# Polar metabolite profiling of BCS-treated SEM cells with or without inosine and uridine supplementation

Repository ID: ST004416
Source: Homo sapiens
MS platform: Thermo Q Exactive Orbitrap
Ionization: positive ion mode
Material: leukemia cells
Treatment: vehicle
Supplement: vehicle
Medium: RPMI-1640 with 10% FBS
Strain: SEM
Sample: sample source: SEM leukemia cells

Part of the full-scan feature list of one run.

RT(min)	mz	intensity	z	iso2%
10.90	303.082	1.4e5	-	-
10.90	364.098	1.3e5	-	-
10.90	450.066	1.1e5	-	-
10.90	518.257	8.9e4	-	-
10.90	761.991	6.7e4	-	-
10.90	485.013	6.5e4	-	-
10.90	360.053	6.2e4	-	-
10.90	216.196	5.9e4	-	-
10.90	435.219	5.3e4	-	-
10.90	493.080	5.2e4	-	-
10.90	100.076	4.6e4	-	-
10.92	265.111	1.0e5	-	-
10.92	255.009	8.4e4	-	-
10.92	211.019	8.3e4	-	-
10.92	178.071	4.8e4	-	-
10.94	174.998	1.4e5	-	-
10.94	529.080	9.2e4	-	-
10.94	337.000	6.0e4	-	-
10.94	426.103	5.3e4	-	-
10.96	170.092	6.2e5	1	-
10.96	233.027	2.4e5	-	-
10.96	477.368	7.3e4	-	-
10.96	280.100	5.2e4	-	-
10.96	246.001	5.0e4	-	-
10.96	173.133	4.4e4	-	-
10.98	247.056	7.7e5	-	-
10.98	307.077	4.1e5	1	-
10.98	507.098	1.4e5	-	-
10.98	495.096	6.6e4	-	-
10.98	407.081	6.5e4	-	-
10.98	250.988	5.3e4	-	-
10.98	256.227	4.9e4	-	-
10.98	228.123	4.6e4	-	-
10.98	256.263	4.6e4	-	-
10.98	320.060	4.4e4	-	-
11.00	340.087	1.4e5	-	-
11.00	590.089	9.5e4	-	-
11.00	82.014	9.2e4	-	-
11.00	231.061	8.3e4	-	-
11.00	228.975	8.3e4	-	-
11.00	400.088	8.2e4	-	-
11.00	124.041	6.6e4	-	-
11.00	269.038	5.4e4	-	-
11.00	144.138	5.2e4	-	-
11.00	752.513	5.1e4	-	-
11.00	294.115	5.1e4	-	-
11.00	426.124	5.1e4	-	-
11.00	144.029	5.1e4	-	-
11.00	368.082	4.5e4	-	-
11.01	366.066	3.9e5	-	-
11.01	195.025	3.3e5	-	-
11.01	225.072	2.8e5	-	-
11.01	156.991	1.2e5	-	-
11.01	388.048	6.5e4	-	-
11.01	193.008	6.2e4	-	-
11.01	157.989	6.2e4	-	-
11.01	212.087	5.8e4	-	-
11.03	619.166	4.2e5	1	-
11.03	310.086	1.5e5	-	-
11.03	229.045	1.1e5	-	-
11.03	613.158	8.9e4	-	-
11.03	248.059	7.5e4	-	-
11.03	269.211	6.6e4	-	-
11.03	328.109	5.7e4	-	-
11.03	197.023	5.4e4	-	-
11.03	270.002	5.2e4	-	-
11.03	154.044	4.6e4	-	-
11.05	277.103	4.0e5	1	-
11.05	259.092	1.2e5	-	-
11.05	236.051	8.9e4	-	-
11.05	125.038	8.7e4	-	-
11.07	175.144	1.5e5	-	-
11.07	247.088	5.7e4	-	-
11.07	192.138	4.8e4	-	-
11.07	614.483	4.2e4	-	-
11.09	322.076	4.9e5	1	-
11.09	117.113	6.9e4	-	-
11.09	458.307	6.8e4	-	-
11.09	169.086	5.8e4	-	-
11.09	812.614	5.3e4	-	-
11.09	291.253	4.6e4	-	-
11.09	88.022	4.4e4	-	-
11.11	172.024	8.6e4	-	-
11.11	409.098	5.2e4	-	-
11.11	141.066	4.5e4	-	-
11.11	161.165	4.4e4	-	-
11.13	278.087	3.1e5	-	-
11.13	248.076	2.0e5	-	-
11.13	319.077	2.0e5	-	-
11.13	454.097	1.7e5	1	-
11.13	321.092	1.3e5	-	-
11.13	231.097	1.1e5	-	-
11.13	263.049	8.0e4	-	-
11.13	467.996	5.6e4	-	-
11.13	164.103	5.3e4	-	-
11.13	180.175	4.8e4	-	-
11.13	193.122	4.7e4	-	-
11.13	404.308	4.5e4	-	-
11.13	72.044	4.4e4	-	-
11.13	227.128	4.2e4	-	-
